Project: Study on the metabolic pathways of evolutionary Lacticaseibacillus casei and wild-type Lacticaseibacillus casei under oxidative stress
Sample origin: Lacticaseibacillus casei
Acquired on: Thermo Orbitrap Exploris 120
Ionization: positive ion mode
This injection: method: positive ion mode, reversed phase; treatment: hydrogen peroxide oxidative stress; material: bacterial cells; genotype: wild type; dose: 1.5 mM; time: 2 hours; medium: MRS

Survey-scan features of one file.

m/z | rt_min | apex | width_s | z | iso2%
772.9977 | 6.38 | 2.3e6 | 11 | - | -
706.9581 | 6.38 | 2.0e6 | 11 | 2 | -
739.9621 | 6.38 | 6.5e6 | 12 | - | -
760.5016 | 6.39 | 4.8e6 | 11 | 1 | -
854.5575 | 6.39 | 2.8e6 | 14 | - | -
761.0046 | 6.39 | 2.1e6 | 9 | - | -
715.4713 | 6.39 | 7.0e6 | 13 | - | -
693.4574 | 6.39 | 5.5e6 | 12 | 2 | -
728.9715 | 6.39 | 2.2e6 | 11 | 2 | -
737.4844 | 6.40 | 9.0e6 | 12 | - | -
740.4638 | 6.40 | 5.2e6 | 11 | - | -
833.0465 | 6.40 | 2.8e6 | 13 | - | -
718.4504 | 6.40 | 4.5e6 | 12 | 1 | -
336.3259 | 6.41 | 4.2e6 | 3 | 1 | -
280.2634 | 6.41 | 1.3e7 | 2 | 1 | -
717.9490 | 6.42 | 5.4e6 | 12 | 1 | -
695.9359 | 6.42 | 4.5e6 | 11 | 2 | -
738.4881 | 6.42 | 4.4e6 | 11 | 1 | -
788.5178 | 6.42 | 4.0e6 | 13 | - | -
832.5447 | 6.42 | 3.7e6 | 11 | - | -
740.9660 | 6.42 | 3.4e6 | 10 | 1 | -
855.0597 | 6.42 | 2.3e6 | 13 | 2 | -
767.0072 | 6.42 | 3.3e6 | 13 | - | -
716.4754 | 6.42 | 3.2e6 | 10 | 2 | -
811.0333 | 6.42 | 3.1e6 | 12 | - | -
673.9227 | 6.42 | 3.0e6 | 10 | 1 | -
813.0087 | 6.42 | 2.7e6 | 14 | - | -
671.9469 | 6.42 | 2.7e6 | 11 | 2 | -
694.4617 | 6.42 | 2.3e6 | 10 | - | -
688.5207 | 6.42 | 3.2e6 | 3 | 1 | -
835.0218 | 6.43 | 2.5e6 | 14 | - | -
766.5049 | 6.43 | 3.8e6 | 13 | - | -
619.5282 | 6.43 | 2.6e6 | 68 | - | -
813.5105 | 6.43 | 2.2e6 | 14 | - | -
811.5351 | 6.43 | 2.0e6 | 11 | - | -
857.0346 | 6.43 | 2.0e6 | 11 | 2 | -
644.4947 | 6.44 | 4.9e6 | 3 | 1 | -
214.2164 | 6.44 | 2.6e6 | 2 | - | -
457.2867 | 6.45 | 3.1e6 | 4 | 1 | -
600.4683 | 6.46 | 8.1e6 | 3 | 1 | -
810.5315 | 6.46 | 3.6e6 | 14 | - | -
605.4246 | 6.46 | 3.2e6 | 3 | 1 | -
789.0202 | 6.46 | 3.2e6 | 13 | 2 | -
790.9958 | 6.46 | 3.1e6 | 12 | 2 | -
835.5238 | 6.46 | 2.2e6 | 12 | - | -
746.9699 | 6.47 | 2.8e6 | 13 | - | -
556.4419 | 6.48 | 8.1e6 | 3 | 1 | -
561.3974 | 6.48 | 3.6e6 | 3 | 1 | -
512.4157 | 6.49 | 1.1e7 | 2 | 1 | 6
517.3711 | 6.49 | 4.7e6 | 2 | 1 | -
722.4793 | 6.49 | 3.2e6 | 13 | - | -
768.9828 | 6.49 | 3.2e6 | 12 | 2 | -
700.4660 | 6.49 | 2.4e6 | 14 | 2 | -
747.4715 | 6.49 | 2.1e6 | 13 | 2 | -
744.4924 | 6.49 | 3.9e6 | 13 | 2 | -
761.5887 | 6.49 | 2.2e6 | 79 | 1 | -
724.9569 | 6.50 | 2.6e6 | 13 | 1 | -
468.3895 | 6.50 | 8.7e6 | 3 | 1 | -
473.3448 | 6.50 | 5.0e6 | 3 | 1 | -
342.2278 | 6.50 | 2.5e6 | 2 | 1 | -
299.2580 | 6.51 | 1.1e7 | 6 | 1 | -
424.3632 | 6.51 | 7.4e6 | 2 | 1 | -
722.9809 | 6.51 | 2.8e6 | 12 | 1 | -
380.3370 | 6.52 | 6.0e6 | 2 | 1 | -
429.3186 | 6.52 | 5.8e6 | 3 | 1 | -
341.2662 | 6.52 | 2.6e6 | 3 | 1 | -
452.3945 | 6.52 | 2.2e6 | 3 | 1 | -
385.2925 | 6.52 | 4.3e6 | 3 | 1 | -
336.3109 | 6.52 | 3.0e6 | 2 | 1 | -
363.3106 | 6.52 | 2.6e6 | 3 | 1 | -
319.2843 | 6.52 | 2.1e6 | 2 | 1 | -
408.3683 | 6.52 | 2.0e6 | 3 | - | -
702.9437 | 6.54 | 2.0e6 | 13 | - | -
798.5942 | 6.58 | 2.1e6 | 5 | 1 | -
642.4432 | 6.59 | 2.9e6 | 5 | 2 | -
818.6716 | 6.60 | 3.9e6 | 28 | 1 | 18
908.5954 | 6.60 | 2.2e6 | 6 | 1 | 21
895.0613 | 6.62 | 2.0e6 | 12 | 1 | -
620.4296 | 6.63 | 4.4e6 | 4 | 2 | -
754.5679 | 6.63 | 2.4e6 | 4 | 1 | -
864.5705 | 6.63 | 2.2e6 | 8 | - | -
820.5452 | 6.63 | 2.0e6 | 7 | 1 | 27
892.5840 | 6.64 | 3.0e6 | 12 | 1 | -
622.9072 | 6.64 | 2.7e6 | 5 | 2 | -
849.5609 | 6.65 | 2.2e6 | 13 | - | -
914.5964 | 6.65 | 2.0e6 | 12 | 2 | -
598.4163 | 6.65 | 6.3e6 | 4 | - | -
893.0860 | 6.65 | 2.7e6 | 11 | - | -
380.3159 | 6.65 | 3.5e6 | 3 | 1 | -
73.0648 | 6.66 | 4.6e6 | 2 | - | -
600.8939 | 6.66 | 4.1e6 | 5 | 2 | -
598.9180 | 6.66 | 3.9e6 | 5 | 2 | -
917.5776 | 6.66 | 2.4e6 | 11 | - | -
895.5625 | 6.66 | 2.0e6 | 11 | - | -
848.5577 | 6.67 | 4.0e6 | 12 | - | -
873.5514 | 6.68 | 3.3e6 | 11 | 1 | -
601.5190 | 6.68 | 2.5e6 | 68 | - | -
829.5251 | 6.68 | 4.4e6 | 11 | - | -
870.5703 | 6.68 | 3.6e6 | 13 | 2 | -
473.3180 | 6.69 | 6.1e6 | 5 | 1 | 9
873.0483 | 6.69 | 3.1e6 | 10 | 1 | -
851.5367 | 6.69 | 2.7e6 | 13 | 2 | -
868.6002 | 6.69 | 2.6e6 | 9 | 1 | -
570.4578 | 6.69 | 2.5e6 | 8 | 1 | -
576.4026 | 6.70 | 7.2e6 | 4 | - | -
807.0091 | 6.70 | 3.5e6 | 14 | - | -
518.3760 | 6.70 | 3.4e6 | 6 | 1 | -
578.8807 | 6.71 | 5.7e6 | 5 | 2 | -
851.0350 | 6.71 | 2.9e6 | 13 | - | -
683.6379 | 6.71 | 2.6e6 | 54 | - | -
576.9046 | 6.71 | 4.4e6 | 5 | 2 | -
849.0598 | 6.72 | 4.0e6 | 12 | - | -
824.5739 | 6.72 | 3.8e6 | 6 | 1 | -
807.5106 | 6.72 | 3.0e6 | 12 | 2 | -
805.5345 | 6.72 | 2.1e6 | 12 | 2 | -
826.5439 | 6.73 | 4.4e6 | 13 | 2 | -
780.5474 | 6.73 | 3.4e6 | 7 | 1 | -
784.9958 | 6.73 | 3.4e6 | 11 | 2 | -
614.4840 | 6.73 | 2.1e6 | 8 | - | -
783.5227 | 6.73 | 2.1e6 | 11 | - | -
554.3899 | 6.73 | 7.2e6 | 5 | 2 | -
556.8675 | 6.73 | 6.3e6 | 5 | 2 | -
804.5314 | 6.73 | 5.2e6 | 11 | 2 | -
783.0203 | 6.73 | 4.5e6 | 11 | 1 | -
829.0221 | 6.73 | 3.8e6 | 13 | 1 | -
761.0074 | 6.73 | 3.7e6 | 13 | - | -
762.9830 | 6.73 | 3.5e6 | 13 | 1 | -
740.9699 | 6.73 | 2.8e6 | 13 | - | -
300.2897 | 6.74 | 2.0e6 | 4 | - | -
718.9569 | 6.76 | 2.0e6 | 14 | - | -
738.4923 | 6.77 | 3.5e6 | 12 | 2 | -
741.4736 | 6.77 | 3.5e6 | 10 | 1 | -
736.5178 | 6.77 | 3.0e6 | 6 | 1 | -
622.4465 | 6.77 | 2.2e6 | 4 | 2 | -
782.5180 | 6.77 | 4.6e6 | 11 | - | -
526.4314 | 6.77 | 3.1e6 | 7 | 1 | -
532.3765 | 6.78 | 6.0e6 | 10 | 2 | -
760.5056 | 6.78 | 4.3e6 | 12 | 1 | -
684.4529 | 6.78 | 2.6e6 | 3 | 2 | -
692.4939 | 6.78 | 2.5e6 | 6 | 1 | -
763.4833 | 6.78 | 2.1e6 | 12 | - | -
534.8545 | 6.79 | 5.9e6 | 8 | 2 | -
618.5179 | 6.79 | 3.4e6 | 38 | - | -
428.3159 | 6.79 | 3.4e6 | 3 | 1 | -
716.4791 | 6.79 | 2.6e6 | 11 | 1 | -
697.4480 | 6.79 | 2.2e6 | 9 | - | -
662.4401 | 6.79 | 4.2e6 | 3 | 2 | -
482.4051 | 6.79 | 2.7e6 | 8 | 1 | -
438.3788 | 6.79 | 2.5e6 | 8 | - | -
664.9176 | 6.80 | 2.6e6 | 3 | 2 | -
443.3342 | 6.80 | 2.0e6 | 8 | - | -
600.4322 | 6.80 | 3.0e6 | 4 | 2 | -
716.9812 | 6.80 | 2.3e6 | 11 | - | -
640.4270 | 6.81 | 8.0e6 | 3 | 2 | -
642.9047 | 6.81 | 5.5e6 | 3 | 2 | -
623.3692 | 6.82 | 2.2e6 | 3 | 2 | -
88.0757 | 6.83 | 8.3e6 | 111 | - | -
618.4140 | 6.83 | 1.3e7 | 3 | 2 | -
90.5069 | 6.83 | 9.5e6 | 58 | - | -
620.8916 | 6.83 | 8.3e6 | 3 | 2 | -
617.5141 | 6.83 | 8.0e6 | 45 | - | -
337.2737 | 6.83 | 3.0e6 | 41 | - | -
394.3316 | 6.84 | 8.8e6 | 3 | 1 | -
601.3560 | 6.84 | 2.8e6 | 3 | 2 | -
587.8869 | 6.85 | 2.1e6 | 3 | 2 | -
598.8784 | 6.85 | 1.3e7 | 3 | 2 | -
578.4187 | 6.85 | 4.3e6 | 4 | 2 | -
512.8415 | 6.85 | 4.2e6 | 8 | - | -
963.6234 | 6.85 | 4.0e6 | 8 | 1 | -
580.8965 | 6.85 | 3.0e6 | 4 | 2 | -
510.3638 | 6.86 | 3.6e6 | 7 | - | -
958.6678 | 6.87 | 8.5e6 | 8 | 1 | 18
642.4435 | 6.87 | 2.7e6 | 3 | 2 | -
644.9206 | 6.87 | 2.2e6 | 3 | 2 | -
579.3429 | 6.87 | 4.2e6 | 3 | 2 | -
565.8739 | 6.87 | 2.5e6 | 3 | 2 | -
557.3298 | 6.87 | 3.7e6 | 3 | 2 | -
543.8610 | 6.87 | 3.2e6 | 3 | 2 | -
469.3135 | 6.88 | 5.5e6 | 3 | 1 | -
622.9071 | 6.89 | 3.5e6 | 3 | 2 | -
464.3582 | 6.89 | 6.1e6 | 3 | 1 | -
556.4055 | 6.89 | 5.9e6 | 4 | 2 | -
620.4296 | 6.89 | 5.3e6 | 3 | 2 | -
558.8834 | 6.89 | 4.2e6 | 4 | 2 | -
919.5968 | 6.90 | 7.0e6 | 7 | - | -
915.6448 | 6.90 | 6.6e6 | 6 | 1 | 7
535.3165 | 6.90 | 5.3e6 | 3 | 2 | -
600.8938 | 6.90 | 4.8e6 | 3 | 2 | -
521.8478 | 6.90 | 3.7e6 | 3 | 2 | -
513.3411 | 6.90 | 2.7e6 | 8 | 2 | -
598.4164 | 6.91 | 7.4e6 | 3 | 2 | -
508.3480 | 6.91 | 4.7e6 | 3 | 2 | -
510.8258 | 6.92 | 8.3e6 | 3 | 2 | -
998.6628 | 6.92 | 6.3e6 | 3 | 1 | -
513.3033 | 6.92 | 3.4e6 | 3 | 2 | -
499.8348 | 6.92 | 2.4e6 | 3 | 2 | -
73.7174 | 6.92 | 2.6e6 | 47 | - | -
491.3213 | 6.92 | 2.1e6 | 3 | 2 | -
576.4030 | 6.93 | 8.9e6 | 3 | 2 | -
578.8808 | 6.93 | 6.6e6 | 3 | 2 | -
590.4568 | 6.94 | 1.0e7 | 65 | 1 | 8
665.4607 | 6.94 | 8.5e6 | 70 | 1 | -
682.6345 | 6.94 | 6.1e6 | 57 | - | -
723.4865 | 6.94 | 4.5e6 | 53 | 1 | -
536.8704 | 6.94 | 3.0e6 | 5 | 2 | -
78.7238 | 6.94 | 2.6e6 | 55 | - | -
893.5843 | 6.94 | 2.4e6 | 3 | - | -
982.6692 | 6.94 | 2.3e6 | 3 | - | -
688.6090 | 6.94 | 2.3e6 | 25 | - | -
554.3900 | 6.95 | 1.2e7 | 3 | 2 | -
556.8677 | 6.95 | 7.9e6 | 3 | 2 | -
763.5184 | 6.95 | 4.6e6 | 7 | 1 | -
760.5852 | 6.95 | 4.2e6 | 79 | - | -
618.4875 | 6.95 | 2.9e6 | 46 | - | -
75.6092 | 6.95 | 2.4e6 | 54 | - | -
618.4517 | 6.95 | 2.1e6 | 54 | - | -
938.6439 | 6.95 | 4.1e6 | 3 | 1 | 19
534.3927 | 6.96 | 3.8e6 | 5 | 2 | -
313.2737 | 6.96 | 3.3e6 | 82 | - | -
545.8763 | 6.96 | 3.0e6 | 3 | 1 | -
235.1321 | 6.96 | 2.0e6 | 2 | 2 | -
256.2635 | 6.96 | 2.2e6 | 4 | - | -
602.4566 | 6.96 | 2.0e6 | 61 | 1 | -
110.0200 | 6.97 | 7.0e6 | 72 | - | -
526.3414 | 6.97 | 1.9e6 | 2 | 2 | -
534.8547 | 6.97 | 1.1e7 | 3 | 2 | -
844.6873 | 6.97 | 4.7e6 | 26 | - | -
523.8635 | 6.97 | 4.0e6 | 3 | 2 | -
537.3331 | 6.97 | 2.9e6 | 3 | 2 | -
849.5580 | 6.97 | 2.7e6 | 3 | - | -
894.6185 | 6.98 | 4.2e6 | 3 | 1 | 18
512.3796 | 6.98 | 3.0e6 | 5 | 2 | -
514.8573 | 6.98 | 3.1e6 | 4 | 2 | -
512.8415 | 6.99 | 9.4e6 | 4 | 2 | -
510.3637 | 6.99 | 7.6e6 | 3 | 2 | -
501.8503 | 6.99 | 3.3e6 | 3 | 1 | -
845.6906 | 6.99 | 2.6e6 | 24 | - | -
805.5321 | 6.99 | 2.0e6 | 4 | - | -
850.5918 | 6.99 | 4.1e6 | 3 | 1 | 19
515.3194 | 6.99 | 2.8e6 | 3 | 2 | -
246.1339 | 7.00 | 3.5e6 | 3 | - | -
73.7174 | 7.00 | 3.3e6 | 4 | - | -
302.1966 | 7.00 | 4.9e6 | 3 | 1 | -
806.5661 | 7.00 | 3.1e6 | 3 | 1 | 16
804.5466 | 7.01 | 2.1e6 | 3 | - | -
471.3240 | 7.01 | 2.2e6 | 3 | 2 | -
963.6235 | 7.01 | 1.2e7 | 3 | 1 | 16
734.5053 | 7.01 | 9.8e6 | 3 | 1 | 13
90.5069 | 7.01 | 8.6e6 | 3 | - | -
490.8283 | 7.02 | 7.9e6 | 3 | 2 | -
690.4791 | 7.02 | 4.3e6 | 3 | 1 | 17
493.3063 | 7.02 | 3.9e6 | 3 | 2 | -
479.8373 | 7.02 | 2.7e6 | 3 | 2 | -
482.3148 | 7.03 | 2.1e6 | 3 | 2 | -
695.4345 | 7.03 | 8.1e6 | 3 | 1 | -
760.5216 | 7.03 | 2.5e6 | 3 | 1 | -
651.4085 | 7.04 | 3.2e6 | 3 | 1 | 17
897.6149 | 7.04 | 2.1e6 | 3 | - | -
962.6992 | 7.04 | 5.9e6 | 4 | 1 | 21
89.5067 | 7.04 | 4.9e6 | 67 | - | -
270.2791 | 7.04 | 4.7e6 | 3 | 1 | -
492.8439 | 7.04 | 2.8e6 | 4 | - | -
471.2929 | 7.04 | 2.4e6 | 3 | 2 | -
942.6743 | 7.04 | 2.1e6 | 3 | 1 | -
967.6545 | 7.05 | 2.8e6 | 4 | 1 | -
96.7354 | 7.05 | 2.0e6 | 1 | - | -
716.4920 | 7.07 | 3.3e6 | 3 | 1 | -
853.5885 | 7.07 | 2.9e6 | 3 | - | -
898.6493 | 7.07 | 2.9e6 | 3 | 1 | 20
78.7239 | 7.07 | 1.9e6 | 13 | - | -
336.2897 | 7.08 | 4.9e6 | 3 | 1 | -
854.6235 | 7.08 | 3.7e6 | 3 | 1 | -
918.6724 | 7.08 | 9.6e6 | 4 | 1 | 19
672.4685 | 7.08 | 5.3e6 | 4 | 1 | 10
923.6282 | 7.08 | 4.9e6 | 5 | - | -
809.5621 | 7.08 | 3.7e6 | 3 | 1 | -
91.8437 | 7.08 | 3.2e6 | 2 | - | -
518.4052 | 7.08 | 2.5e6 | 4 | 1 | -
124.0869 | 7.09 | 9.3e6 | 88 | - | -
86.9516 | 7.09 | 2.2e6 | 1 | - | -
677.4239 | 7.10 | 2.7e6 | 4 | 1 | -
146.9803 | 7.10 | 2.0e6 | 80 | - | -
810.5980 | 7.10 | 4.0e6 | 3 | 1 | 19
86.9518 | 7.10 | 3.1e6 | 2 | - | -
924.6281 | 7.10 | 3.0e6 | 11 | - | -
144.9821 | 7.11 | 4.3e6 | 81 | - | -
765.5357 | 7.11 | 4.1e6 | 3 | 1 | -
628.4422 | 7.11 | 7.2e6 | 4 | 1 | -
633.3976 | 7.11 | 5.4e6 | 4 | 1 | 10
766.5713 | 7.13 | 3.5e6 | 3 | 1 | 19
82.0600 | 7.13 | 3.1e6 | 2 | - | -
874.6464 | 7.14 | 1.3e7 | 4 | 1 | 15
589.3713 | 7.14 | 1.2e7 | 4 | 1 | 9
584.4158 | 7.14 | 1.1e7 | 4 | 1 | -
879.6019 | 7.14 | 7.5e6 | 4 | - | -
721.5097 | 7.14 | 3.8e6 | 3 | 1 | -
568.4210 | 7.14 | 2.0e6 | 3 | 1 | -
540.3897 | 7.15 | 1.2e7 | 4 | 1 | 6
524.3945 | 7.15 | 2.1e6 | 4 | - | -
101.0709 | 7.16 | 1.2e7 | 92 | - | -
496.3635 | 7.16 | 1.0e7 | 4 | 1 | 5
457.2926 | 7.16 | 1.0e7 | 4 | 1 | 6
452.3373 | 7.16 | 4.5e6 | 4 | 1 | -
677.4833 | 7.16 | 3.0e6 | 3 | 1 | -
722.5446 | 7.16 | 2.4e6 | 3 | 1 | -
77.1681 | 7.16 | 2.0e6 | 3 | - | -
880.6025 | 7.16 | 5.3e6 | 8 | 1 | 13
706.4963 | 7.16 | 3.3e6 | 58 | - | -
87.0553 | 7.16 | 3.1e6 | 71 | - | -
73.7174 | 7.16 | 2.6e6 | 4 | - | -
610.1845 | 7.17 | 2.8e6 | 19 | 1 | -
536.1656 | 7.17 | 2.5e6 | 18 | 1 | -
693.5642 | 7.18 | 5.3e6 | 16 | 1 | -
247.1665 | 7.18 | 3.4e6 | 77 | - | -
73.7174 | 7.18 | 2.8e6 | 8 | - | -
885.5538 | 7.18 | 2.6e6 | 6 | 1 | 28
633.4558 | 7.18 | 2.5e6 | 3 | 1 | -
929.5807 | 7.18 | 2.1e6 | 7 | - | -
726.4629 | 7.18 | 3.4e6 | 26 | - | -
599.5035 | 7.18 | 3.4e6 | 37 | - | -
519.8494 | 7.19 | 2.2e6 | 8 | 2 | -
830.6204 | 7.19 | 1.3e7 | 5 | 1 | 14
835.5756 | 7.19 | 8.1e6 | 5 | 1 | 26
606.4576 | 7.20 | 1.5e7 | 3 | 1 | 9
611.4130 | 7.20 | 1.3e7 | 3 | 1 | 7
672.4684 | 7.21 | 2.0e6 | 3 | 1 | -
217.1046 | 7.21 | 2.5e6 | 60 | - | -
567.3869 | 7.22 | 9.5e6 | 3 | 1 | 8
562.4313 | 7.22 | 7.9e6 | 3 | 1 | 9
74.0965 | 7.23 | 6.0e6 | 54 | - | -
841.5280 | 7.23 | 2.8e6 | 7 | - | -
523.3608 | 7.23 | 7.0e6 | 3 | 1 | 8
518.4053 | 7.23 | 4.3e6 | 3 | 1 | -
112.5199 | 7.23 | 2.0e6 | 3 | - | -
479.3346 | 7.24 | 6.3e6 | 3 | 1 | -
474.3791 | 7.24 | 3.0e6 | 3 | 1 | -
797.5017 | 7.24 | 2.7e6 | 6 | 1 | -
791.5497 | 7.24 | 6.4e6 | 5 | 1 | 28
435.3082 | 7.24 | 3.4e6 | 3 | 1 | -
628.4420 | 7.24 | 2.7e6 | 3 | 1 | 16
633.3972 | 7.24 | 2.0e6 | 3 | - | -
786.5952 | 7.25 | 1.2e7 | 5 | 1 | 13
928.6574 | 7.25 | 2.1e6 | 6 | 1 | -
753.4757 | 7.26 | 2.1e6 | 5 | - | -
589.3712 | 7.26 | 3.8e6 | 4 | 1 | 9
224.1281 | 7.27 | 6.1e6 | 11 | 1 | -
584.4158 | 7.27 | 3.1e6 | 4 | 1 | -
358.2593 | 7.27 | 2.0e6 | 5 | 1 | -
118.0863 | 7.27 | 1.3e7 | 16 | - | -
545.3451 | 7.28 | 6.5e6 | 3 | 1 | 7
540.3897 | 7.28 | 4.2e6 | 3 | 1 | -
501.3189 | 7.28 | 6.6e6 | 3 | 1 | -
496.3636 | 7.28 | 4.0e6 | 3 | 1 | -
643.9126 | 7.28 | 2.2e6 | 4 | 2 | -
91.5046 | 7.29 | 1.4e7 | 3 | - | -
641.4353 | 7.29 | 2.8e6 | 3 | 2 | -
748.5232 | 7.29 | 2.8e6 | 6 | - | -
457.2928 | 7.29 | 3.2e6 | 3 | - | -
884.6314 | 7.29 | 2.5e6 | 5 | 1 | -
742.5686 | 7.30 | 5.8e6 | 5 | 1 | -
747.5237 | 7.30 | 3.5e6 | 4 | - | -
621.8993 | 7.30 | 3.1e6 | 3 | 2 | -
139.9879 | 7.31 | 1.3e7 | 2 | - | -
100.5099 | 7.31 | 9.3e6 | 2 | - | -
619.4220 | 7.31 | 3.9e6 | 3 | 2 | -
840.6051 | 7.31 | 2.0e6 | 5 | - | -
223.9883 | 7.31 | 7.7e6 | 6 | - | -
111.0141 | 7.31 | 3.4e6 | 5 | - | -
599.8862 | 7.31 | 2.8e6 | 3 | 2 | -
94.0451 | 7.32 | 6.3e6 | 1 | - | -
338.2293 | 7.32 | 3.2e6 | 4 | - | -
358.7430 | 7.32 | 3.1e6 | 4 | - | -
345.7339 | 7.32 | 2.5e6 | 4 | - | -
112.0230 | 7.32 | 3.9e6 | 2 | - | -
422.7285 | 7.32 | 2.8e6 | 3 | 2 | -
176.9528 | 7.32 | 2.3e6 | 6 | - | -
337.2205 | 7.33 | 5.6e6 | 4 | 2 | -
421.7303 | 7.33 | 4.6e6 | 4 | 2 | -
285.9105 | 7.33 | 2.5e6 | 6 | - | -
442.2434 | 7.33 | 2.0e6 | 4 | 2 | -
89.0083 | 7.33 | 1.3e7 | 1 | - | -
401.2170 | 7.33 | 9.3e6 | 4 | 2 | -
286.9063 | 7.33 | 6.7e6 | 6 | 1 | 18
402.2149 | 7.33 | 4.2e6 | 4 | 2 | -
357.7340 | 7.33 | 3.4e6 | 4 | 2 | -
597.4087 | 7.33 | 2.9e6 | 3 | 2 | -
120.0255 | 7.33 | 2.2e6 | 3 | - | -
141.9834 | 7.34 | 1.5e7 | 4 | 1 | 18
94.0451 | 7.34 | 1.2e7 | 3 | - | -
133.5300 | 7.34 | 4.2e6 | 4 | - | -
133.0331 | 7.34 | 3.7e6 | 4 | - | -
325.9375 | 7.34 | 2.6e6 | 6 | - | -
243.8843 | 7.34 | 2.2e6 | 6 | - | -
132.0321 | 7.34 | 2.0e6 | 4 | - | -
114.0165 | 7.34 | 1.3e7 | 2 | - | -
92.5034 | 7.34 | 1.2e7 | 4 | - | -
132.0352 | 7.34 | 1.1e7 | 4 | - | -
73.5319 | 7.34 | 8.7e6 | 3 | - | -
92.0064 | 7.34 | 5.8e6 | 4 | - | -
334.9117 | 7.34 | 3.5e6 | 3 | - | -
